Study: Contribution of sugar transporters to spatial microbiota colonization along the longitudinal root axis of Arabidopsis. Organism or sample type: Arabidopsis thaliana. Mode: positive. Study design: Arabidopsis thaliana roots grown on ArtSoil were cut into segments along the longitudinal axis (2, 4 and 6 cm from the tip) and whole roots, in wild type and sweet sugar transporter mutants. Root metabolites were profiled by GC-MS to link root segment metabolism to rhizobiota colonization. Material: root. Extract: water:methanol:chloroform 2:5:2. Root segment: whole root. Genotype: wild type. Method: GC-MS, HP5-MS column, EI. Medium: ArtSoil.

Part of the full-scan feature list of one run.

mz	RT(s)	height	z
191.093	1190	5.9e5	1
103.058	1190	4.4e5	1
331.160	1190	4.3e5	1
129.037	1190	4.1e5	-
257.105	1190	3.3e5	1
230.117	1190	3.3e5	-
149.054	1190	3.1e5	-
75.036	1190	2.8e5	-
189.078	1190	2.7e5	1
204.101	1190	2.7e5	-
450.215	1190	2.3e5	-
245.113	1190	2.2e5	-
157.069	1190	2.1e5	1
229.110	1190	2.1e5	-
347.155	1190	2.0e5	1
117.038	1190	1.9e5	1
205.106	1190	1.8e5	-
133.015	1190	1.6e5	-
143.054	1190	1.6e5	1
155.077	1190	1.5e5	1
215.094	1190	1.4e5	1
133.047	1190	1.4e5	-
345.141	1190	1.4e5	1
305.145	1190	1.3e5	-
231.110	1190	1.3e5	-
291.128	1190	1.0e5	-
81.034	1190	9.4e4	1
131.044	1190	9.1e4	1
203.090	1190	8.9e4	-
435.191	1190	8.9e4	-
227.129	1190	8.8e4	-
69.034	1190	8.6e4	-
183.052	1190	7.6e4	1
130.067	1190	7.2e4	-
241.109	1190	6.8e4	-
306.149	1190	6.8e4	-
293.141	1190	6.7e4	1
109.029	1190	6.2e4	1
317.146	1190	5.8e4	-
89.042	1190	5.5e4	1
255.091	1190	5.4e4	-
247.116	1190	5.3e4	1
199.080	1190	5.3e4	1
441.205	1190	5.2e4	1
246.113	1190	5.0e4	-
153.073	1190	5.0e4	-
436.194	1190	5.0e4	-
303.162	1190	4.9e4	-
232.110	1190	4.6e4	-
113.042	1190	4.5e4	-
101.041	1190	4.4e4	-
206.104	1190	4.4e4	-
139.058	1190	4.3e4	-
150.052	1190	4.3e4	-
233.104	1190	4.1e4	-
181.069	1190	3.9e4	-
292.131	1190	3.7e4	-
355.074	1191	6.0e5	1
221.087	1191	4.8e5	1
207.036	1191	1.7e5	-
503.112	1191	1.4e5	1
295.107	1191	1.1e5	1
415.041	1191	6.3e4	1
369.125	1191	6.3e4	1
400.990	1191	6.0e4	1
267.004	1191	6.0e4	1
429.093	1191	5.2e5	1
281.054	1191	3.9e5	1
341.022	1191	1.6e5	1
326.974	1191	4.4e4	-
361.172	1228	4.4e5	1
73.047	1228	1.6e5	1
191.093	1228	1.5e5	1
217.108	1228	7.5e4	1
169.069	1228	5.3e4	1
271.120	1228	4.7e4	1
204.101	1228	4.2e4	-
243.124	1228	4.0e4	1
355.074	1238	4.6e5	1
429.093	1238	4.4e5	1
281.054	1238	3.7e5	1
221.086	1238	3.3e5	1
73.047	1238	3.2e5	1
147.067	1238	2.7e5	1
503.112	1238	1.9e5	1
341.022	1238	1.4e5	1
207.035	1238	1.3e5	1
295.105	1238	9.5e4	1
369.125	1238	5.6e4	1
267.004	1238	5.2e4	1
400.991	1238	5.1e4	1
326.974	1238	4.0e4	1
415.041	1238	5.5e4	1
361.171	1264	4.7e4	1
217.107	1264	4.4e4	1
355.074	1282	4.2e5	1
429.094	1282	3.3e5	1
281.055	1282	3.2e5	1
221.087	1282	2.9e5	1
73.047	1282	2.6e5	1
